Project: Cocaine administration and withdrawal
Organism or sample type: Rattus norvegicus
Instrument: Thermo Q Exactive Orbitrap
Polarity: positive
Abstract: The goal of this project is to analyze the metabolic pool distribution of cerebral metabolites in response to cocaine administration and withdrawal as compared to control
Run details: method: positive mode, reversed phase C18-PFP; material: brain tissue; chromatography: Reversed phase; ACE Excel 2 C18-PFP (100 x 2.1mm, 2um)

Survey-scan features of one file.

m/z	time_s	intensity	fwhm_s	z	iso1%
267.1	372	3.8e4	11	-	-
764.3	372	3.2e4	8	-	-
601.5	372	3.0e4	9	-	-
784.4	373	2.8e4	4	-	-
141.1	374	9.8e4	8	-	-
689.3	374	8.0e4	4	-	-
254.8	374	7.5e4	11	-	-
629.5	374	5.3e4	4	-	-
274.1	374	5.2e4	7	-	-
606.4	374	5.1e4	16	-	-
734.4	374	4.1e4	3	-	-
313.0	374	4.0e4	7	-	-
680.3	374	3.7e4	7	-	-
297.1	374	3.7e4	11	-	-
388.1	374	3.3e4	18	-	-
290.0	374	3.0e4	11	-	-
240.9	374	2.9e4	13	-	-
423.1	374	4.5e4	4	-	-
204.1	375	8.2e4	3	-	-
212.0	375	7.1e4	13	-	-
274.9	375	5.5e4	3	-	-
253.1	375	3.2e4	19	-	-
306.9	375	3.2e4	5	-	-
260.9	375	3.0e4	4	-	-
208.8	375	1.3e5	3	-	-
105.1	375	5.9e4	4	-	-
328.6	375	4.1e4	3	-	-
318.7	375	3.4e4	5	-	-
344.1	375	2.8e4	5	-	-
277.0	375	2.8e4	4	-	-
587.1	375	2.8e4	3	-	-
172.2	376	1.2e5	3	-	-
116.2	376	1.2e5	5	-	-
174.1	376	8.7e4	5	-	-
202.0	376	5.8e4	16	-	-
220.0	376	5.2e4	6	-	-
524.2	376	5.0e4	3	1	45
217.0	376	4.3e4	10	-	-
290.9	376	4.1e4	3	-	-
332.7	376	3.9e4	3	-	-
521.9	376	3.6e4	5	-	-
374.0	376	3.3e4	8	-	-
216.1	376	3.3e4	7	-	-
305.1	376	2.9e4	10	-	-
219.0	376	2.8e4	11	-	-
416.3	376	2.7e4	6	-	-
132.2	376	8.9e4	6	-	-
254.1	376	4.2e4	7	-	-
303.9	376	3.6e4	5	-	-
297.8	376	3.0e4	10	-	-
252.0	377	3.5e4	8	-	-
279.0	377	3.4e4	20	-	-
218.1	377	3.4e4	13	-	-
266.0	377	3.2e4	8	-	-
293.9	377	3.1e4	12	-	-
311.0	377	2.9e4	9	-	-
315.9	377	2.8e4	5	-	-
280.0	377	3.2e4	20	-	-
123.2	377	3.2e4	14	-	-
286.0	377	3.1e4	10	-	-
95.5	378	8.7e4	7	-	-
295.0	378	8.0e4	5	-	-
295.9	378	4.4e4	5	-	-
221.2	378	4.1e4	11	-	-
223.9	378	5.5e4	15	-	-
193.2	378	5.4e4	18	-	-
293.0	378	3.2e4	12	-	-
281.8	378	2.9e4	6	-	-
239.1	378	2.8e4	15	-	-
329.1	379	2.8e4	5	-	-
308.9	379	3.6e4	16	-	-
205.0	383	5.5e4	20	-	-
223.0	383	4.4e4	48	-	-
309.8	384	2.8e4	14	-	-
95.2	385	3.2e4	2	-	-
221.8	386	7.0e4	26	-	-
210.8	390	7.5e4	22	-	-
191.0	393	4.1e4	26	-	-
179.0	393	5.0e4	36	-	-
151.1	399	9.8e4	29	-	-
